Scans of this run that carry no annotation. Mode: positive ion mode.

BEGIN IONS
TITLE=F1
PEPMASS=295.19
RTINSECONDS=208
105.0338 10
105.0703 8
107.0857 20
109.0648 15
109.1012 19
119.0858 15
121.0649 11
121.1012 26
123.0804 18
125.0599 28
125.0959 19
127.1118 27
133.1013 19
135.1170 18
137.0961 9
145.1006 13
147.1168 14
149.0594 8
149.0963 8
149.1324 12
151.1118 10
155.1066 9
159.1167 9
161.0959 8
163.1117 23
167.1065 11
173.0958 11
175.1115 9
179.1061 10
181.1226 15
191.1060 24
209.1170 100
259.1689 14
277.1792 19
277.2149 16
295.1880 19
END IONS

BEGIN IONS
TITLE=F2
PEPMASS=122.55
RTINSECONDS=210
100.0247 5
105.0338 100
116.9662 23
117.9663 4
END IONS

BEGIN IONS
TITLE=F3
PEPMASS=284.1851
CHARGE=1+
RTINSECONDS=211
105.0339 28
106.0372 6
111.8406 3
119.0483 3
119.9449 4
163.0752 100
197.0122 14
215.0221 5
220.9924 4
226.0527 3
226.2759 3
244.0644 6
END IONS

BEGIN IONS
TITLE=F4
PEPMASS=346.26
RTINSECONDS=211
105.0703 22
107.0858 69
109.0651 20
109.1014 62
111.0806 11
119.0855 35
121.1012 31
123.0805 29
125.0961 62
131.0855 32
133.1012 56
135.0805 36
135.1168 32
137.0959 9
141.0910 9
145.1011 24
147.1168 36
149.0963 100
149.1324 81
151.1122 11
153.0906 34
155.1062 51
159.1168 42
161.1318 12
163.1116 31
171.1017 23
173.1172 77
177.1273 28
189.1117 20
195.1378 83
247.2050 9
257.1896 11
260.0278 32
275.1700 9
275.2002 94
293.2100 9
END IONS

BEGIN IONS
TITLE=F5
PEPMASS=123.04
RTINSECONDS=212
100.0247 4
105.0338 100
117.9665 3
END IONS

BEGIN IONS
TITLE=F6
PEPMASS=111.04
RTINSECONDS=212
111.0445 41
111.0807 100
END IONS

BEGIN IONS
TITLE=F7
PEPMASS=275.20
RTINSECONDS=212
105.0701 37
107.0857 18
109.0651 3
109.1017 8
116.9662 8
117.0700 7
119.0857 34
121.1019 12
123.0802 4
131.0858 14
133.1011 54
135.0805 4
135.1166 11
137.0955 6
139.9819 4
145.1008 18
147.1166 36
149.0962 11
157.1006 7
159.1167 17
161.1324 11
163.1114 12
169.1007 7
173.1324 8
187.1120 3
197.1326 8
201.1264 3
215.1433 3
215.1785 4
229.0546 17
229.1945 4
239.1795 14
252.0708 34
257.1531 3
257.1904 16
275.2002 100
END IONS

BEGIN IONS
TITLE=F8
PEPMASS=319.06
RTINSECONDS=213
105.0337 12
202.9807 3
220.9921 23
243.0127 18
261.0232 100
275.0389 14
301.0543 9
END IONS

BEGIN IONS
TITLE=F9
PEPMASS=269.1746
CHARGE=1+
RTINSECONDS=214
105.0702 17
107.0858 69
109.0650 10
109.1015 10
111.0806 21
113.0961 3
117.0700 30
119.0857 8
121.0647 5
121.1012 42
123.0806 4
123.1168 11
125.0961 6
127.0750 3
127.1121 6
131.0854 36
133.1011 37
135.0804 5
135.1167 34
147.1166 7
149.0964 11
149.1323 100
151.1114 8
153.1270 3
155.1067 4
159.1166 99
161.1322 17
165.1273 18
167.1428 3
177.1272 39
179.1428 8
191.1445 3
195.1377 22
233.1527 3
251.1628 6
269.1742 74
END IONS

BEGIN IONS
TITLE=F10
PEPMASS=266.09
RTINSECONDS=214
105.0338 100
106.0371 3
130.9790 16
148.9894 7
150.9839 12
163.0751 32
182.9738 16
187.0052 3
191.0155 3
194.9736 3
200.9845 5
205.0159 3
207.0313 4
209.0257 6
212.9841 10
235.0047 26
253.0153 47
254.0183 2
END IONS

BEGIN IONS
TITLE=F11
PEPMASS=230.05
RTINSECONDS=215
109.1013 14
110.1046 25
130.9789 100
146.9737 32
148.9893 90
156.1095 5
164.9842 10
174.1203 5
187.0050 27
189.0201 6
205.0154 66
207.0311 85
END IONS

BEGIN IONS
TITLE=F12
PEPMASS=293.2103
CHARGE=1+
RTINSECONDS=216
105.0702 30
107.0494 8
107.0858 44
109.0650 19
109.1014 19
117.0698 11
119.0857 33
121.1013 21
123.0806 14
125.0961 19
131.0854 20
133.1011 40
135.0804 10
135.1168 17
137.0959 14
145.1011 25
147.1167 30
149.0959 30
149.1324 9
151.1113 21
159.1167 21
161.1323 11
163.1116 22
165.0911 9
165.1270 9
171.1168 9
173.1319 11
175.1113 7
177.1271 12
187.1113 7
229.1948 14
239.1792 14
247.2060 13
257.1893 25
275.2000 100
293.2103 25
END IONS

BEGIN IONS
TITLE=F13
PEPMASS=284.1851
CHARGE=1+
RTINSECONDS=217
105.0339 31
106.0372 4
121.1014 4
163.0750 100
179.0016 3
197.0120 16
215.0233 3
244.0644 5
END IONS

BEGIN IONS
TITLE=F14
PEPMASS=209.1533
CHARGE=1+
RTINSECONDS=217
105.0702 11
106.0416 8
107.0857 16
109.0651 12
109.1014 13
111.0808 11
119.0857 11
121.0649 12
121.1012 13
123.0805 100
123.1165 7
125.0598 3
125.0961 4
127.1117 8
131.0854 14
133.1011 42
135.0804 19
135.1166 3
137.0959 3
145.1010 8
149.0596 15
149.0962 8
149.1322 18
151.1116 63
153.0908 18
163.0752 9
163.1115 5
163.1483 4
167.1429 3
173.1324 20
177.0544 8
181.0854 9
191.0705 29
191.1067 4
191.1428 16
209.1532 20
END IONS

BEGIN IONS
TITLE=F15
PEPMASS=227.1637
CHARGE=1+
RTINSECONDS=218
105.0702 5
107.0858 39
109.0649 9
109.1014 50
111.0806 19
119.0857 15
121.1014 20
123.0805 100
123.1167 12
125.0598 3
125.0961 35
127.1117 20
131.0855 11
133.1011 53
135.0804 28
137.0960 3
139.1114 6
141.0909 9
145.1012 7
149.0958 9
149.1323 54
151.1116 70
153.0545 4
153.0909 34
163.1117 7
167.1429 58
171.1012 5
173.1323 38
181.1216 5
185.1537 7
189.1119 18
191.1065 6
191.1427 39
209.1170 5
209.1534 83
227.1638 4
END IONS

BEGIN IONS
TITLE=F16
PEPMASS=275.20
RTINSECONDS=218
105.0337 4
105.0701 29
107.0859 14
109.0648 4
109.1013 15
119.0857 36
121.1011 13
123.0806 4
125.0961 4
131.0855 13
133.1010 47
135.1169 4
137.0954 4
145.1012 19
147.0805 4
147.1168 30
149.0961 13
157.1012 5
159.1168 15
161.0960 5
161.1321 8
163.1120 9
169.1011 5
171.1164 8
173.1323 4
175.1123 5
183.1171 8
187.1112 5
189.1270 4
197.1328 4
201.1279 4
229.1936 4
239.1786 10
247.2053 4
257.1884 20
275.1998 100
END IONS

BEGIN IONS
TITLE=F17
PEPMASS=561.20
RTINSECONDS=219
179.0023 7
197.0117 26
215.0224 12
261.1087 2
277.0744 8
295.0849 70
313.0958 20
323.0798 100
341.0901 16
399.1119 5
END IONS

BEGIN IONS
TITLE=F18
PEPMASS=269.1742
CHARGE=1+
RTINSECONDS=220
105.0703 16
107.0857 71
109.0650 18
109.1012 18
111.0808 23
117.0698 18
119.0857 5
121.1012 49
123.0808 6
123.1168 18
125.0956 6
127.0756 4
127.1119 29
131.0855 24
133.1009 36
135.0803 6
135.1165 31
137.1327 6
147.1166 21
149.0963 8
149.1324 100
153.1275 8
155.1064 8
159.1166 77
161.1324 19
165.1272 77
173.1324 5
177.1269 38
183.1365 6
191.1428 5
195.1378 24
233.1537 6
247.7496 5
251.1645 5
251.2009 9
269.1757 71
END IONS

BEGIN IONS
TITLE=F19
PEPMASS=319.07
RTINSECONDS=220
105.0338 14
202.9813 3
220.9923 29
243.0123 14
261.0233 100
275.0389 59
301.0545 29
319.0662 21
END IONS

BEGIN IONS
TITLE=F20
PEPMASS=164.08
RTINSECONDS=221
105.0338 43
106.0371 100
116.9662 4
117.9660 6
139.9821 11
140.9819 35
164.0786 58
END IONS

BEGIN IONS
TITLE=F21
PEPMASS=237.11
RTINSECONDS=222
105.0338 100
107.0857 4
109.0651 3
109.1014 3
115.0756 40
119.0855 3
121.1012 3
123.0807 3
133.1012 2
135.0803 2
135.1170 2
151.1115 4
159.1164 3
163.0752 62
185.1006 4
219.1375 3
237.1114 2
END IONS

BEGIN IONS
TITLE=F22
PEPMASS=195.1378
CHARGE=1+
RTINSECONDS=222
105.0702 14
107.0494 4
107.0858 54
109.0650 7
109.1014 13
111.0808 13
117.0700 28
119.0856 24
121.0648 13
121.1014 24
123.1169 9
125.0961 3
131.0856 28
133.1011 79
135.0806 12
135.1167 96
137.0961 9
147.1164 2
149.0962 6
149.1324 74
151.1116 9
153.1271 8
159.1167 52
167.1430 4
177.1272 42
195.1378 100
END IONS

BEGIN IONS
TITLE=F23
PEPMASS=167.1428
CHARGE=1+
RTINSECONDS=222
102.9704 6
105.0339 2
107.0858 25
109.0649 3
109.1014 8
111.0807 13
121.1013 13
123.1169 4
125.0598 2
125.0964 5
125.9863 3
131.0852 2
135.0567 2
143.9746 2
143.9970 2
144.0624 2
149.0231 6
149.0962 5
149.1324 81
167.1429 100
END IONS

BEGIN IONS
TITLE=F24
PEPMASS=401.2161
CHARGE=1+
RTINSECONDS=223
107.0857 17
109.1017 2
111.0807 55
121.0650 3
125.0962 100
129.0911 10
135.0804 8
139.0752 14
143.1066 6
153.0910 8
157.0858 37
171.1014 15
175.0964 54
189.1119 51
213.1119 25
227.1274 34
231.1228 3
245.1385 3
383.2054 5
401.2158 35
END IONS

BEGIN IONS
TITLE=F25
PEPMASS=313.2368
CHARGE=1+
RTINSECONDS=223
105.0702 27
107.0858 54
109.1014 70
111.0807 34
119.0857 36
121.1013 55
123.0805 24
123.1169 23
125.0961 44
131.0856 15
133.1012 44
135.1167 57
137.0960 31
139.1116 47
147.1167 53
149.0960 13
149.1323 55
151.1116 37
155.1065 15
159.1166 22
161.1322 29
163.1115 16
165.1272 36
171.1167 11
173.1170 23
173.1323 12
175.1478 15
177.1272 11
179.1428 18
195.1378 15
231.2107 12
241.1943 17
249.2210 22
259.2055 27
277.2158 100
295.2266 25
END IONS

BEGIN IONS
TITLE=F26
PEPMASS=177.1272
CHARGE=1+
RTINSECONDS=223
105.0703 5
107.0494 1
107.0859 8
109.0649 2
111.0806 1
117.0700 11
119.0856 3
121.0648 2
121.1013 6
131.0856 13
133.1012 20
135.0806 4
135.1167 7
149.0231 7
149.0958 3
149.1323 15
159.0804 2
159.1167 37
177.1272 100
END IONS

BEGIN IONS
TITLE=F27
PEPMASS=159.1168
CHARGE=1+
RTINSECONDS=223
105.0338 1
105.0702 6
115.0543 1
117.0701 28
128.9508 5
129.0698 1
131.0855 31
135.9454 3
144.0934 1
146.9609 2
153.9556 1
157.1010 2
159.1167 100
END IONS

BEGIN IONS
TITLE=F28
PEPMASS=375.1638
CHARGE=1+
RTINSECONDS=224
116.9662 5
119.0855 4
123.0804 4
125.0963 5
145.1006 3
149.0957 3
223.0448 8
235.0441 15
239.0544 4
241.0545 20
243.0491 5
249.0598 5
253.0546 100
255.0490 4
255.0710 3
257.0648 27
261.0595 23
265.0548 4
267.0693 6
275.0750 30
279.0701 51
293.0856 23
317.1714 6
319.1168 5
337.1285 3
339.1433 17
357.1546 20
357.2023 4
END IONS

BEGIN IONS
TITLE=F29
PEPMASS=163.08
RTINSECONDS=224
105.0338 79
116.9663 17
139.9820 100
END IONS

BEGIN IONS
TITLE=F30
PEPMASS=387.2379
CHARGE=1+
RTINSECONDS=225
107.0858 27
109.1013 3
111.0805 3
125.0961 100
135.0803 6
143.1066 9
153.0908 10
171.1013 14
189.1120 48
199.1328 4
227.1274 9
245.0694 3
245.1376 4
263.0792 3
269.1064 2
301.0945 3
369.1906 6
END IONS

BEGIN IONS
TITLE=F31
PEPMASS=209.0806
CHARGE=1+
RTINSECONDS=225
105.0702 4
106.0415 8
107.0494 3
107.0857 7
109.0647 5
109.1012 5
119.0858 4
121.0647 13
121.1012 6
123.0807 9
125.0596 6
131.0855 8
133.1013 9
135.0805 7
135.1165 3
139.0394 2
139.0756 6
145.1010 5
147.0805 3
149.0596 23
149.0955 5
149.1327 6
151.1118 14
153.0908 7
163.0752 27
163.1115 6
163.1486 5
173.0960 5
173.1324 7
177.0542 10
177.1126 4
181.0858 27
191.0700 100
191.1060 8
191.1425 6
209.0805 70
END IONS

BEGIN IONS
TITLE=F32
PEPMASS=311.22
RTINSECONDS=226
105.0702 34
107.0857 67
109.0651 17
109.1014 47
111.0807 37
119.0855 41
121.1012 45
123.0804 53
125.0598 17
125.0961 75
127.1116 25
131.0854 25
133.1011 47
135.0803 24
135.1168 31
137.0960 25
139.1117 33
141.0908 21
145.1008 25
147.1167 35
149.0957 42
151.1116 38
155.1065 30
159.1168 29
161.0955 18
163.1115 39
165.1275 31
167.1066 21
175.1479 18
177.1271 33
189.1114 18
193.1594 19
257.1892 28
275.1999 98
293.1738 18
293.2098 100
END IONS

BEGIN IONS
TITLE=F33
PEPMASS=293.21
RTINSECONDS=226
105.0703 25
107.0858 39
109.0650 15
109.1013 29
111.0805 13
117.0700 11
119.0857 31
121.1012 27
123.0417 15
123.0805 28
125.0597 12
125.0962 21
127.1118 19
131.0856 23
133.1012 30
135.0804 16
135.1168 15
137.0960 34
145.1009 27
147.1166 32
149.0960 47
151.1117 64
159.1167 21
161.0963 11
163.1115 34
165.0908 12
165.1272 19
171.1166 12
173.1324 11
177.1267 19
189.1272 13
223.1325 13
229.0741 11
257.1894 16
275.2000 88
293.2108 100
END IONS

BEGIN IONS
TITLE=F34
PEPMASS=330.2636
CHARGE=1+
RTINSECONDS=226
105.0704 14
107.0858 33
109.1015 67
111.0806 26
119.0856 17
121.1012 39
123.0807 16
123.1168 13
125.0960 42
127.1115 9
131.0855 11
133.1012 26
135.1168 33
137.0963 15
139.1116 14
145.1013 11
147.1169 26
149.1325 62
151.1117 24
153.0910 10
155.1065 72
159.1168 30
161.1322 18
163.1117 15
165.1275 14
173.1173 100
177.1270 19
179.1428 11
189.1128 18
195.1379 50
209.1539 12
241.1951 10
259.2051 15
276.2034 10
277.2155 80
295.2259 15
END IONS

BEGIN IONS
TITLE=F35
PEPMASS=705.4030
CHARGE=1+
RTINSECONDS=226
243.0956 3
253.0541 19
257.0644 10
261.0613 9
261.1070 14
265.0545 5
267.0692 7
275.0753 23
275.1227 3
279.0701 35
293.0856 29
339.1432 34
339.1892 4
353.2294 3
355.2060 6
357.1539 49
357.2007 11
373.1487 4
375.1637 100
375.2116 86
389.1413 9
393.1521 24
407.1688 3
411.1641 29
415.1757 6
419.1687 6
423.2017 8
429.1739 23
433.1846 22
451.1947 19
469.2023 6
497.2521 5
511.2549 4
515.2628 15
533.2755 8
551.2861 6
END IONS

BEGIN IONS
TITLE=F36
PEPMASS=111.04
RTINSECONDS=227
111.0442 15
111.0807 100
111.1081 9
END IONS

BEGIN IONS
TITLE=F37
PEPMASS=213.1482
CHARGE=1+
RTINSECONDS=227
105.0700 10
107.0858 65
109.0651 6
109.1015 6
111.0806 16
117.0699 22
121.0652 2
121.1013 36
123.1169 12
125.0964 2
131.0855 27
133.1011 42
135.0807 6
135.1167 51
149.1323 100
151.1121 5
159.1167 54
167.1427 5
177.1269 19
195.1378 16
END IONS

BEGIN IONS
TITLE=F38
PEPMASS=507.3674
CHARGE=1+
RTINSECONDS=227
105.0700 41
107.0858 49
109.1013 33
117.0700 18
119.0856 41
121.1012 51
123.1168 20
125.0961 47
131.0855 30
133.1010 41
135.1166 42
137.0959 19
139.1115 43
145.1009 26
147.1166 63
149.1322 36
151.1113 50
159.1165 29
161.1321 40
163.1114 23
165.1274 28
171.1166 20
175.1478 18
177.1271 34
179.1424 27
185.1318 19
189.1118 23
251.1250 23
259.2052 19
277.2154 100
295.2267 42
303.2328 18
375.2521 19
453.3345 26
471.3452 30
489.3561 41
END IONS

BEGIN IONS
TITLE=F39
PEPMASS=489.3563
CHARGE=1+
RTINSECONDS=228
105.0701 25
107.0858 35
109.1016 38
119.0857 32
121.1013 33
123.1168 19
125.0961 71
131.0857 35
133.1010 27
135.0804 15
135.1170 26
145.1009 36
147.1160 26
149.0960 17
151.1116 62
159.1167 22
163.1118 44
171.1166 18
173.1320 15
181.1220 18
185.1325 21
187.1480 19
189.1120 45
197.1326 17
199.1480 17
223.1326 16
227.1273 53
245.1372 45
265.1430 17
327.2315 15
355.2622 15
425.3416 17
435.3235 29
453.3363 61
471.3458 100
489.3575 56
END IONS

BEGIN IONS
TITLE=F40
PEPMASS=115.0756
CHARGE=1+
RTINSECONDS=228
114.9709 3
115.0544 34
115.0757 52
115.0949 100
END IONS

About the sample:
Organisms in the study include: Homo sapiens, Felis catus
Acquired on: qExactive
Preparation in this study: Swabs extracted 2 h in 70% methanol, dried, redissolved in methanol; Vanquish UHPLC C18 Kinetex column, water/acetonitrile with 0.1% formic acid gradient, QExactive positive mode data-dependent MS/MS.
Method: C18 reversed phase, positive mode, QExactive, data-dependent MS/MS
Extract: 70% methanol swab extract
Study: Fermentation Festival Samples GNPS
Tags: Fermentation
Accession: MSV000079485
